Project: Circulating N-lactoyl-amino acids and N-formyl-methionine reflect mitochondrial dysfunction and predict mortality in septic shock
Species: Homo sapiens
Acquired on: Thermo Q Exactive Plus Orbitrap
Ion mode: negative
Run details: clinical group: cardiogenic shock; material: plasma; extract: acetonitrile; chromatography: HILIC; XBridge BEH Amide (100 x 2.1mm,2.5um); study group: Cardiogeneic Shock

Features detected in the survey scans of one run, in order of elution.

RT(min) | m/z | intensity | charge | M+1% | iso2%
6.56 | 380.823 | 2.6e5 | - | - | -
6.56 | 120.938 | 2.0e5 | - | - | -
6.56 | 411.020 | 1.9e5 | - | - | -
6.56 | 544.736 | 1.5e5 | - | - | -
6.56 | 136.953 | 1.5e5 | - | - | -
6.56 | 248.973 | 1.4e5 | - | - | -
6.56 | 134.916 | 1.3e5 | - | - | -
6.56 | 236.078 | 1.2e5 | - | - | -
6.56 | 111.009 | 1.2e5 | - | - | -
6.56 | 180.942 | 1.1e5 | - | - | -
6.56 | 433.002 | 9.9e4 | - | - | -
6.56 | 95.952 | 7.2e4 | - | - | -
6.56 | 276.847 | 6.9e4 | - | - | -
6.56 | 142.051 | 6.8e4 | - | - | -
6.56 | 106.041 | 6.1e4 | - | - | -
6.56 | 262.869 | 5.5e4 | - | - | -
6.56 | 180.959 | 5.3e4 | - | - | -
6.56 | 99.009 | 5.0e4 | - | - | -
6.56 | 120.057 | 4.5e4 | - | - | -
6.58 | 282.948 | 3.5e5 | - | - | -
6.58 | 342.876 | 2.8e5 | - | - | -
6.58 | 484.808 | 1.1e5 | - | - | -
6.58 | 382.869 | 1.0e5 | - | - | -
6.58 | 424.880 | 9.0e4 | - | - | -
6.58 | 143.915 | 7.6e4 | - | - | -
6.58 | 156.001 | 6.1e4 | - | - | -
6.58 | 448.841 | 5.1e4 | - | - | -
6.58 | 566.811 | 4.9e4 | - | - | -
6.58 | 358.851 | 4.8e4 | - | - | -
6.58 | 102.038 | 3.6e4 | - | - | -
6.58 | 99.926 | 3.5e4 | - | - | -
6.60 | 194.906 | 6.8e5 | - | - | -
6.60 | 240.938 | 2.5e5 | - | - | -
6.60 | 322.941 | 1.8e5 | - | - | -
6.60 | 306.910 | 1.1e5 | - | - | -
6.60 | 195.906 | 9.6e4 | - | - | -
6.60 | 388.913 | 8.5e4 | - | - | -
6.60 | 346.902 | 5.7e4 | - | - | -
6.60 | 224.906 | 5.5e4 | - | - | -
6.60 | 464.872 | 4.9e4 | - | - | -
6.60 | 446.955 | 4.1e4 | - | - | -
6.60 | 238.093 | 3.8e4 | - | - | -
6.60 | 192.911 | 3.8e4 | - | - | -
6.62 | 195.051 | 6.0e5 | - | - | -
6.62 | 107.046 | 3.1e5 | - | - | -
6.62 | 182.032 | 2.9e5 | - | - | -
6.62 | 147.030 | 2.8e5 | - | - | -
6.62 | 104.036 | 2.6e5 | - | - | -
6.62 | 286.974 | 2.3e5 | - | - | -
6.62 | 165.040 | 2.3e5 | - | - | -
6.62 | 328.984 | 2.1e5 | - | - | -
6.62 | 118.051 | 1.5e5 | - | - | -
6.62 | 131.046 | 1.4e5 | - | - | -
6.62 | 345.016 | 1.2e5 | - | - | -
6.62 | 147.041 | 1.2e5 | - | - | -
6.62 | 117.929 | 8.9e4 | - | - | -
6.62 | 94.005 | 3.6e4 | - | - | -
6.64 | 85.030 | 4.9e5 | - | - | -
6.64 | 373.010 | 2.7e5 | - | - | -
6.64 | 93.010 | 1.7e5 | - | - | -
6.64 | 174.013 | 6.4e4 | - | - | -
6.66 | 112.937 | 5.3e5 | - | - | -
6.66 | 96.970 | 8.1e4 | - | - | -
6.68 | 114.056 | 6.5e5 | - | - | -
6.68 | 347.003 | 3.3e5 | - | - | -
6.68 | 348.999 | 1.8e5 | - | - | -
6.70 | 292.100 | 6.1e5 | - | - | -
6.70 | 86.025 | 4.3e5 | - | - | -
6.70 | 203.068 | 3.0e5 | - | - | -
6.70 | 123.545 | 3.0e5 | - | - | -
6.70 | 87.032 | 2.8e5 | - | - | -
6.70 | 935.194 | 2.7e5 | - | - | -
6.70 | 73.023 | 2.6e5 | - | - | -
6.70 | 101.048 | 2.2e5 | - | - | -
6.70 | 173.093 | 2.0e5 | - | - | -
6.70 | 229.083 | 2.0e5 | - | - | -
6.70 | 87.045 | 1.9e5 | - | - | -
6.70 | 272.071 | 1.6e5 | - | - | -
6.70 | 100.040 | 1.5e5 | - | - | -
6.70 | 72.009 | 1.3e5 | - | - | -
6.72 | 203.104 | 7.7e5 | - | - | -
6.72 | 989.105 | 7.4e5 | - | - | -
6.72 | 157.098 | 6.6e5 | - | - | -
6.72 | 215.067 | 6.3e5 | - | - | -
6.72 | 168.006 | 5.7e5 | - | - | -
6.72 | 293.811 | 5.4e5 | - | - | -
6.72 | 288.394 | 5.3e5 | - | - | -
6.72 | 77.298 | 5.1e5 | - | - | -
6.72 | 505.040 | 4.8e5 | - | - | -
6.72 | 82.259 | 4.8e5 | - | - | -
6.72 | 337.021 | 3.9e5 | - | - | -
6.72 | 369.060 | 3.8e5 | - | - | -
6.72 | 244.001 | 2.7e5 | - | - | -
6.72 | 169.977 | 2.5e5 | - | - | -
6.72 | 311.019 | 2.3e5 | - | - | -
6.72 | 215.010 | 1.8e5 | - | - | -
6.72 | 189.088 | 1.3e5 | - | - | -
6.72 | 163.026 | 1.1e5 | - | - | -
6.74 | 681.049 | 5.6e5 | - | - | -
6.74 | 973.140 | 1.4e5 | - | - | -
6.76 | 366.986 | 2.9e5 | - | - | -
6.78 | 348.105 | 1.9e5 | - | - | -
6.78 | 936.195 | 7.7e4 | - | - | -
6.80 | 205.035 | 5.7e5 | - | - | -
6.80 | 73.030 | 5.5e5 | - | - | -
6.80 | 391.009 | 3.0e5 | 1 | 18 | -
6.80 | 636.085 | 9.9e4 | - | - | -
6.80 | 175.025 | 8.3e4 | - | - | -
6.80 | 411.032 | 8.0e4 | - | - | -
6.80 | 221.067 | 7.5e4 | - | - | -
6.80 | 219.015 | 5.1e4 | - | - | -
6.80 | 152.047 | 4.6e4 | - | - | -
6.80 | 149.009 | 4.3e4 | - | - | -
6.82 | 307.078 | 2.2e5 | - | - | -
6.82 | 627.139 | 2.2e5 | 1 | 30 | -
6.82 | 191.009 | 1.9e5 | - | - | -
6.82 | 143.021 | 1.3e5 | - | - | -
6.82 | 115.004 | 8.5e4 | - | - | -
6.82 | 919.229 | 4.4e4 | - | - | -
6.82 | 315.070 | 4.0e4 | - | - | -
6.82 | 242.985 | 3.9e4 | - | - | -
6.82 | 104.044 | 3.2e4 | - | - | -
6.83 | 255.233 | 1.9e5 | - | - | -
6.83 | 687.068 | 1.3e5 | 1 | 21 | -
6.83 | 209.030 | 1.3e5 | - | - | -
6.83 | 649.121 | 1.1e5 | - | - | -
6.83 | 126.017 | 9.9e4 | - | - | -
6.83 | 141.011 | 8.7e4 | - | - | -
6.83 | 116.983 | 4.2e4 | - | - | -
6.83 | 191.002 | 3.8e4 | - | - | -
6.83 | 267.091 | 3.0e4 | - | - | -
6.85 | 335.047 | 6.6e5 | 1 | 11 | 7
6.85 | 129.019 | 4.1e5 | - | - | -
6.85 | 305.063 | 2.8e5 | - | - | -
6.85 | 91.030 | 2.6e5 | - | - | -
6.85 | 665.085 | 1.9e5 | 1 | 25 | -
6.85 | 158.993 | 5.6e4 | - | - | -
6.85 | 995.123 | 5.3e4 | - | - | -
6.85 | 979.157 | 4.3e4 | - | - | -
6.85 | 239.077 | 3.7e4 | - | - | -
6.85 | 348.007 | 3.2e4 | - | - | -
6.85 | 941.210 | 3.1e4 | - | - | -
6.85 | 132.057 | 3.0e4 | - | - | -
6.87 | 449.153 | 8.3e5 | 1 | 17 | -
6.87 | 433.015 | 3.3e5 | - | - | -
6.87 | 294.994 | 3.1e5 | - | - | -
6.87 | 293.998 | 8.2e4 | - | - | -
6.87 | 224.073 | 7.4e4 | - | - | -
6.87 | 199.170 | 5.4e4 | - | - | -
6.87 | 207.015 | 4.4e4 | - | - | -
6.87 | 181.045 | 3.0e4 | - | - | -
6.87 | 171.020 | 2.9e4 | - | - | -
6.89 | 87.009 | 4.6e5 | - | - | -
6.89 | 147.030 | 3.4e5 | - | - | -
6.89 | 280.043 | 1.1e5 | - | - | -
6.89 | 703.033 | 8.5e4 | - | - | -
6.89 | 519.039 | 6.3e4 | - | - | -
6.89 | 261.073 | 6.0e4 | - | - | -
6.89 | 401.070 | 5.0e4 | - | - | -
6.89 | 530.032 | 3.8e4 | - | - | -
6.89 | 217.016 | 3.5e4 | - | - | -
6.89 | 171.139 | 3.5e4 | - | - | -
6.89 | 693.083 | 3.5e4 | - | - | -
6.89 | 157.994 | 3.4e4 | - | - | -
6.89 | 658.068 | 3.2e4 | - | - | -
6.91 | 85.030 | 2.7e5 | - | - | -
6.91 | 190.036 | 2.5e5 | 1 | 18 | -
6.91 | 191.032 | 1.3e5 | - | - | -
6.91 | 448.989 | 8.6e4 | - | - | -
6.91 | 392.131 | 8.6e4 | - | - | -
6.91 | 250.987 | 7.2e4 | - | - | -
6.91 | 191.006 | 6.9e4 | - | - | -
6.91 | 335.036 | 4.5e4 | - | - | -
6.91 | 120.057 | 4.2e4 | - | - | -
6.91 | 717.036 | 3.5e4 | - | - | -
6.93 | 191.027 | 4.4e5 | - | - | -
6.93 | 709.050 | 8.6e4 | - | - | -
6.93 | 142.996 | 8.3e4 | - | - | -
6.93 | 196.976 | 7.8e4 | - | - | -
6.93 | 191.049 | 6.3e4 | - | - | -
6.93 | 541.024 | 4.2e4 | - | - | -
6.95 | 147.030 | 3.9e5 | 1 | 7 | -
6.95 | 357.029 | 3.4e5 | 1 | 12 | -
6.95 | 130.087 | 1.0e5 | - | - | -
6.95 | 351.022 | 9.5e4 | - | - | -
6.95 | 247.057 | 8.4e4 | - | - | -
6.95 | 473.008 | 5.8e4 | - | - | -
6.95 | 747.006 | 3.7e4 | - | - | -
6.97 | 96.970 | 5.3e5 | - | - | -
6.97 | 439.032 | 1.6e5 | 1 | 13 | -
6.97 | 373.003 | 1.1e5 | - | - | -
6.97 | 141.023 | 7.0e4 | - | - | -
6.97 | 190.933 | 7.0e4 | - | - | -
6.97 | 165.019 | 6.5e4 | - | - | -
6.97 | 731.032 | 6.3e4 | - | - | -
6.97 | 521.035 | 5.4e4 | - | - | -
6.97 | 166.015 | 5.3e4 | - | - | -
6.97 | 293.135 | 5.1e4 | - | - | -
6.97 | 299.156 | 3.7e4 | - | - | -
6.97 | 158.912 | 3.1e4 | - | - | -
